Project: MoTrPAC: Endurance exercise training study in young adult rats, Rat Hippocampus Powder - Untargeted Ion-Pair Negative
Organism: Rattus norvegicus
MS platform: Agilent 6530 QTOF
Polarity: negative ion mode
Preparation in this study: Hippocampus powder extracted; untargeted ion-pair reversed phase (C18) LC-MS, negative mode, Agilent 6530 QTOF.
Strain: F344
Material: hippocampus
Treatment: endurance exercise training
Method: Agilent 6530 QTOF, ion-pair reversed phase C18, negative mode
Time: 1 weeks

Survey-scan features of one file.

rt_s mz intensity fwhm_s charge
396 401.047 1.2e3 7 -
396 490.995 1.1e3 6 -
396 229.013 1.1e3 8 -
396 393.022 1.0e3 6 -
397 543.095 1.5e3 7 -
397 531.063 1.4e3 9 -
397 921.022 1.2e3 9 -
398 116.928 2.5e3 7 -
398 59.015 1.5e3 9 -
398 203.084 1.4e3 6 -
398 780.949 1.2e3 7 -
398 430.039 1.1e3 4 -
399 178.884 1.1e3 7 -
399 265.043 1.1e3 11 -
400 453.018 3.8e3 8 -
400 713.048 2.4e3 6 -
400 735.024 1.1e3 6 -
400 510.958 1.1e3 9 -
400 346.297 1.0e3 12 -
400 832.994 1.0e3 11 -
401 421.068 2.4e3 5 -
401 550.995 2.4e3 9 -
401 744.990 1.8e3 9 -
401 907.043 1.7e3 7 -
401 491.057 1.7e3 5 -
401 841.007 1.6e3 8 -
401 754.952 1.4e3 8 -
401 437.056 1.3e3 5 -
401 1058.940 1.1e3 8 -
402 461.047 2.2e3 7 -
402 96.970 2.0e3 14 -
402 1007.008 1.9e3 6 1
402 948.950 1.8e3 7 -
402 455.082 1.6e3 6 -
402 1079.052 1.5e3 6 -
402 685.051 1.5e3 5 -
402 1060.934 1.4e3 8 -
402 723.007 1.4e3 9 -
402 776.934 1.3e3 9 -
402 1056.921 1.1e3 7 -
